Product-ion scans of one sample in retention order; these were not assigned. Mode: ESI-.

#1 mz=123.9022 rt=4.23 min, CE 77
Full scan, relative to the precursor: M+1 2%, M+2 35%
Ion m/z: 41.015 82.030 82.041 123.902
Int.: 188 57 74 999

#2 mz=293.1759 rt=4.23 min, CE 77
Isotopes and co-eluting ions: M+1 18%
Ion m/z: 50.064 71.014 181.025 188.097 192.115 193.161 220.147 221.155 236.106 274.881
Int.: 26 58 27 30 83 38 530 999 551 74

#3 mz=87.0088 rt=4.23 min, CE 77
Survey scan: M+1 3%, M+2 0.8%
Ion m/z: 87.009 87.045
Int.: 999 368

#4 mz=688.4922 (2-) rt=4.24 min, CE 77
Ion m/z: 196.672 253.183 253.190 253.217 255.234 281.249 370.183 1118.557
Int.: 28 35 20 999 359 50 28 28

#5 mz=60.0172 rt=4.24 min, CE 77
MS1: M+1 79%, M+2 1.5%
Ion m/z: 59.986 60.017
Int.: 5 999

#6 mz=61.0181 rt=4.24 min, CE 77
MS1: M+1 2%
Ion m/z: 61.018
Int.: 999

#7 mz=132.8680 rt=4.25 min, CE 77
Ion m/z: 65.015 106.041 132.868
Int.: 6 8 999

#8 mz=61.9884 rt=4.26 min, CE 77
Ion m/z: 45.994 61.988
Int.: 68 999

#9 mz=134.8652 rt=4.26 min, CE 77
Ion m/z: 99.926 134.866
Int.: 9 999

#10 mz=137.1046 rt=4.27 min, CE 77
Ion m/z: 59.014 61.941 79.056 90.096 92.977 121.954 137.105
Int.: 31 13 11 15 13 10 999

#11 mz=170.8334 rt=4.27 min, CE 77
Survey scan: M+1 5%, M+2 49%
Ion m/z: 52.961 54.070 154.069 170.833
Int.: 127 100 174 999

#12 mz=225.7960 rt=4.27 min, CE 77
Ion m/z: 123.902 125.900 127.897 144.833 225.795
Int.: 233 999 230 62 179

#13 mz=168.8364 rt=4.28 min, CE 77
Ion m/z: 64.008 112.076 112.150 152.062 168.837
Int.: 157 168 172 220 999

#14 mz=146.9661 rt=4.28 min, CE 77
Ion m/z: 45.994 61.988 71.050 73.965
Int.: 44 999 61 27

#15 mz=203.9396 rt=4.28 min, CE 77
Ion m/z: 48.546 55.324 106.041 125.900
Int.: 202 236 999 231

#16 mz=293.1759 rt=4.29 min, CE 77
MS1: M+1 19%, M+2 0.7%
Ion m/z: 71.014 96.960 192.117 193.160 220.147 221.155 236.106 241.183 274.881 293.178
Int.: 52 45 87 31 547 999 571 33 69 38

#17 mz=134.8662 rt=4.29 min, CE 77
Ion m/z: 99.926 134.866
Int.: 16 999

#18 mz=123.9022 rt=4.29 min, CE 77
Ion m/z: 41.015 41.921 82.041 123.902
Int.: 79 44 100 999

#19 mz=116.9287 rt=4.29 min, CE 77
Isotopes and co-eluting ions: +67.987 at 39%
Ion m/z: 43.986 90.010 99.926 116.928
Int.: 45 47 380 999

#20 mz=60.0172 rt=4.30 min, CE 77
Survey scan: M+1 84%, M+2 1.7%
Ion m/z: 60.017
Int.: 999

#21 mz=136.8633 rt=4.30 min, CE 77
Ion m/z: 49.027 51.922 59.014 80.965 92.977 108.112 136.863
Int.: 15 14 38 13 34 15 999

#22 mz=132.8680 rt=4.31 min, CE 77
Ion m/z: 60.035 132.868
Int.: 5 999

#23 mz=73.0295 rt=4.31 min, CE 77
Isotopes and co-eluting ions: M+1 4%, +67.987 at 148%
Ion m/z: 60.285 73.030
Int.: 23 999

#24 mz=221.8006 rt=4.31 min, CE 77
Ion m/z: 51.067 61.989 78.986 123.902 221.801
Int.: 39 50 37 999 157

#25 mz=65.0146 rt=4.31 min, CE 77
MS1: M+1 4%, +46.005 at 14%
Ion m/z: 60.769 65.015
Int.: 16 999

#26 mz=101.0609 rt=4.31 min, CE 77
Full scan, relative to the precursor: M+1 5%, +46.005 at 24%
Ion m/z: 50.924 101.061
Int.: 95 999

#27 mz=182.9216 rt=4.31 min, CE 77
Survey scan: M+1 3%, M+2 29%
Ion m/z: 59.014 68.002 83.025 114.920 182.921
Int.: 58 70 999 87 138

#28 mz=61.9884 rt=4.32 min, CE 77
Ion m/z: 45.994 61.988
Int.: 71 999

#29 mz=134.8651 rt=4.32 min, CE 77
Ion m/z: 99.926 134.866
Int.: 8 999

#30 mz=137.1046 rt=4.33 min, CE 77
Ion m/z: 59.014 137.105
Int.: 34 999

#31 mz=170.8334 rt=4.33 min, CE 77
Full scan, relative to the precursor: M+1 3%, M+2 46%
Ion m/z: 40.992 154.069 162.869 170.833
Int.: 71 176 67 999

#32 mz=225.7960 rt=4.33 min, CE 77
Ion m/z: 123.903 125.900 127.898 225.797
Int.: 249 999 278 143

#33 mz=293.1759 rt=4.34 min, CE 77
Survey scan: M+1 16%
Ion m/z: 71.014 96.960 148.054 192.116 220.147 221.155 232.276 236.106 274.883 293.178
Int.: 69 32 39 78 523 999 27 599 65 54

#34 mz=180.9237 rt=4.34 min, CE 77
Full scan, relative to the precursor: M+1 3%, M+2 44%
Ion m/z: 41.015 83.025 92.978 112.923 136.967 174.194 180.924
Int.: 90 999 70 95 61 41 283

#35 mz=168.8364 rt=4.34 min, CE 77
Ion m/z: 72.009 94.073 152.062 156.035 168.837
Int.: 161 167 237 146 999

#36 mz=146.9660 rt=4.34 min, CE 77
Ion m/z: 45.994 57.976 61.988 71.050
Int.: 53 30 999 85

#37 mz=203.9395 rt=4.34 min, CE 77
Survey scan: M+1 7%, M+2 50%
Ion m/z: 48.363 91.777 106.041 120.053 134.823
Int.: 263 235 999 239 277

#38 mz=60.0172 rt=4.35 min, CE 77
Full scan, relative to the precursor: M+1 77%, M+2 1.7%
Ion m/z: 60.017
Int.: 999

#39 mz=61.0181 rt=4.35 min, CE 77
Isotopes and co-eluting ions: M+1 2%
Ion m/z: 61.018
Int.: 999

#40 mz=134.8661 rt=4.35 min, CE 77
Ion m/z: 59.934 63.092 99.926 134.866
Int.: 5 6 12 999

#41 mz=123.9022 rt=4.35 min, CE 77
Ion m/z: 41.015 59.934 74.242 81.404 116.807 123.902
Int.: 77 39 44 39 44 999

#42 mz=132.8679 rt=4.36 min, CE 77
Ion m/z: 132.868
Int.: 999

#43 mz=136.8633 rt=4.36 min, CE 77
Ion m/z: 52.054 59.014 92.977 136.863
Int.: 13 32 28 999

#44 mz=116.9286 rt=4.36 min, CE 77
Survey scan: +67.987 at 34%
Ion m/z: 50.943 72.881 99.926 116.929
Int.: 48 46 293 999

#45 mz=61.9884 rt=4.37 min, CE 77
Ion m/z: 45.993 61.988
Int.: 66 999

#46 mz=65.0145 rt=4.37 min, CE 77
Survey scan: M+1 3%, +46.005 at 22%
Ion m/z: 51.621 65.015
Int.: 24 999

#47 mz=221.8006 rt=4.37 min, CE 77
Ion m/z: 92.103 123.902 221.801
Int.: 33 999 121

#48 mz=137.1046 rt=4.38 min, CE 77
Ion m/z: 59.014 76.047 92.977 94.981 114.005 137.105
Int.: 33 11 25 14 12 999

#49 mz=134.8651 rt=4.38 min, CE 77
Ion m/z: 58.896 99.926 134.866
Int.: 6 6 999

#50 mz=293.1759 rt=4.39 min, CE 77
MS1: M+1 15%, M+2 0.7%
Ion m/z: 71.014 96.960 192.116 193.159 220.147 221.155 227.924 236.105 254.286 274.880
Int.: 46 37 74 31 424 999 29 471 29 53

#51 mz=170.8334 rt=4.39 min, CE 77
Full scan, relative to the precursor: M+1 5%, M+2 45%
Ion m/z: 77.975 112.911 154.069 170.834
Int.: 95 97 211 999

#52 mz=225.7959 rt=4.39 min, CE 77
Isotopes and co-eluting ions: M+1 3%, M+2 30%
Ion m/z: 123.902 125.900 127.898 225.796
Int.: 236 999 240 183

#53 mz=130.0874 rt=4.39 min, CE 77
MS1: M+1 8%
Ion m/z: 41.916 130.088
Int.: 44 999

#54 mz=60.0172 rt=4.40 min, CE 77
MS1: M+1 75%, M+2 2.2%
Ion m/z: 60.017
Int.: 999

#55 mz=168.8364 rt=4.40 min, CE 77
Ion m/z: 76.335 89.537 99.687 152.063 168.837
Int.: 126 133 134 192 999

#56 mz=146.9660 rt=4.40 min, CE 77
Ion m/z: 45.994 61.937 61.988 71.050
Int.: 29 24 999 83

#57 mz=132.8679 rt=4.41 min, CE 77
Ion m/z: 65.015 132.868
Int.: 6 999

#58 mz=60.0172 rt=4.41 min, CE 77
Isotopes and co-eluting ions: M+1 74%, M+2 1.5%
Ion m/z: 44.471 52.440 53.112
Int.: 865 999 945

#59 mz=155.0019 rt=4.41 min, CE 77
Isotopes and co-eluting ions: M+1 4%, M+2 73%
Ion m/z: 154.948
Int.: 999

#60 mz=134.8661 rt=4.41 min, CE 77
Ion m/z: 134.866 134.894 134.908
Int.: 999 55 9

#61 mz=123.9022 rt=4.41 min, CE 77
Ion m/z: 41.015 41.346 43.119 58.653 95.563 123.902
Int.: 97 38 42 47 48 999

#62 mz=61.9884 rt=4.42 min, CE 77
Ion m/z: 45.994 61.988
Int.: 58 999

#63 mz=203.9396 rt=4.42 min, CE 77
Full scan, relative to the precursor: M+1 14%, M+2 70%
Ion m/z: 70.695 106.041 146.288 155.962 203.940
Int.: 124 999 132 145 224

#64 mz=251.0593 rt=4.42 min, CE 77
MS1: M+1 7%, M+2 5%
Ion m/z: 52.915 62.161 77.805 100.637 159.314
Int.: 999 881 915 798 843

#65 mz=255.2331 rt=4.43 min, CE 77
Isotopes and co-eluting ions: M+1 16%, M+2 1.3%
Ion m/z: 61.988 255.233
Int.: 70 999

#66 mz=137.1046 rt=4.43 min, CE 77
Ion m/z: 59.014 92.977 137.105
Int.: 15 15 999

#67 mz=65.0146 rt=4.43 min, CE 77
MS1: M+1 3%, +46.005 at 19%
Ion m/z: 48.078 65.015
Int.: 22 999

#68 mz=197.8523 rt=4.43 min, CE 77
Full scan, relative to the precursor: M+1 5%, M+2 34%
Ion m/z: 58.527 61.988 82.202 107.861 110.654 120.687 167.140 192.642
Int.: 97 999 99 88 82 90 89 91

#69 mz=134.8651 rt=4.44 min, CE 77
Ion m/z: 99.926 134.866
Int.: 9 999

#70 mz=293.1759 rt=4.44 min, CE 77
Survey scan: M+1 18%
Ion m/z: 71.014 72.024 146.882 192.116 193.159 220.147 221.155 236.106 274.881
Int.: 54 36 33 95 35 570 999 602 40

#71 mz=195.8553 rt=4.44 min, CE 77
Ion m/z: 50.214 52.247 56.439 61.988 63.138 73.642 90.587 117.453 176.069
Int.: 96 111 107 999 88 97 100 97 97

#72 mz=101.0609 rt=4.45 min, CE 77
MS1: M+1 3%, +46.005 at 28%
Ion m/z: 66.031 101.061
Int.: 93 999

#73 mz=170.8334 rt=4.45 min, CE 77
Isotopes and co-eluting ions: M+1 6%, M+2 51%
Ion m/z: 151.136 154.069 170.834
Int.: 86 133 999

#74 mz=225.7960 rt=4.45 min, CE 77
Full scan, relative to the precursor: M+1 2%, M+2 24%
Ion m/z: 69.001 123.893 123.902 125.900 127.898 225.797
Int.: 64 65 362 999 251 209

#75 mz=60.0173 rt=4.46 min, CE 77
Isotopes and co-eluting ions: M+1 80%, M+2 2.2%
Ion m/z: 60.017
Int.: 999

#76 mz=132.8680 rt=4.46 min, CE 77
Ion m/z: 132.868
Int.: 999

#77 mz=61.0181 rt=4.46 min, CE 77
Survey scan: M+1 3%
Ion m/z: 61.018
Int.: 999

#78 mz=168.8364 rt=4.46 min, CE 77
Ion m/z: 72.009 107.047 152.063 168.836
Int.: 147 133 222 999

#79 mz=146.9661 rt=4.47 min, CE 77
Ion m/z: 45.994 52.039 61.988 71.050
Int.: 46 24 999 80

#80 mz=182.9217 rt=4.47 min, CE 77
Ion m/z: 83.025 94.977 114.920 182.921
Int.: 999 68 133 182

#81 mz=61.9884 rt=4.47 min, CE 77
Ion m/z: 45.994 61.988
Int.: 65 999

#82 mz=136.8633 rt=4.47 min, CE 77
Ion m/z: 59.014 92.977 136.863
Int.: 29 21 999

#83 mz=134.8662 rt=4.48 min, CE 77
Ion m/z: 99.925 134.866
Int.: 9 999

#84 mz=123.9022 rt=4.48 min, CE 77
Ion m/z: 41.015 82.041 102.889 123.902
Int.: 99 68 41 999

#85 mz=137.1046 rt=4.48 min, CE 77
Ion m/z: 59.014 90.095 92.977 94.980 137.105
Int.: 10 12 8 9 999

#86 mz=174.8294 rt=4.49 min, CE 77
Ion m/z: 42.848 53.051 57.427 60.989 64.593 120.274 174.829
Int.: 204 220 204 238 186 229 999

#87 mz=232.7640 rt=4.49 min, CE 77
Ion m/z: 70.963 74.972 106.139 132.868 134.865 214.914
Int.: 194 179 183 840 999 605

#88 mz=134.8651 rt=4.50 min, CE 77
Ion m/z: 134.830 134.838 134.866 134.893
Int.: 5 6 999 53

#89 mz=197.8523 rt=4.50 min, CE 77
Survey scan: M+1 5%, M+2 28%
Ion m/z: 61.988 63.378 67.742 72.856 146.390
Int.: 999 60 60 59 65

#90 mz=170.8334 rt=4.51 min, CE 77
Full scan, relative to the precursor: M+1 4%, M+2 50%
Ion m/z: 154.069 170.833
Int.: 96 999

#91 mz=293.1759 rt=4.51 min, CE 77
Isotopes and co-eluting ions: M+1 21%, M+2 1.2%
Ion m/z: 71.014 131.922 192.116 220.147 221.155 236.106 256.935 274.882
Int.: 46 31 53 433 999 506 42 40

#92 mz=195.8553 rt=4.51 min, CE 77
Ion m/z: 61.988 117.916 135.827 192.619
Int.: 999 71 73 70

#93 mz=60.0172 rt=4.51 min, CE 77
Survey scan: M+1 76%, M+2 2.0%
Ion m/z: 59.986 60.017
Int.: 6 999

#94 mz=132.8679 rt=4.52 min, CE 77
Ion m/z: 42.026 91.955 132.868
Int.: 5 6 999

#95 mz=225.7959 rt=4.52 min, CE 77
Ion m/z: 69.015 120.048 123.902 125.900 127.897 225.796
Int.: 48 51 229 999 238 221

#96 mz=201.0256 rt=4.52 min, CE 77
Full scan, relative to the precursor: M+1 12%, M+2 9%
Ion m/z: 49.689 59.014 86.713 117.582 121.693 122.387 157.036 187.913
Int.: 124 999 118 153 120 111 150 141

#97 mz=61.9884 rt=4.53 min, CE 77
Ion m/z: 45.993 61.988
Int.: 68 999

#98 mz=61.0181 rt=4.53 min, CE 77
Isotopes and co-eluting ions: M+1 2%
Ion m/z: 61.018
Int.: 999

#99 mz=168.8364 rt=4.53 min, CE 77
Ion m/z: 54.934 72.010 93.101 125.055 152.062 168.837
Int.: 110 172 108 116 157 999

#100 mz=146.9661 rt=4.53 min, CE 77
Ion m/z: 45.994 61.988 71.050 95.884
Int.: 45 999 81 24

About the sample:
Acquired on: Thermo Orbitrap Exploris 240
Preparation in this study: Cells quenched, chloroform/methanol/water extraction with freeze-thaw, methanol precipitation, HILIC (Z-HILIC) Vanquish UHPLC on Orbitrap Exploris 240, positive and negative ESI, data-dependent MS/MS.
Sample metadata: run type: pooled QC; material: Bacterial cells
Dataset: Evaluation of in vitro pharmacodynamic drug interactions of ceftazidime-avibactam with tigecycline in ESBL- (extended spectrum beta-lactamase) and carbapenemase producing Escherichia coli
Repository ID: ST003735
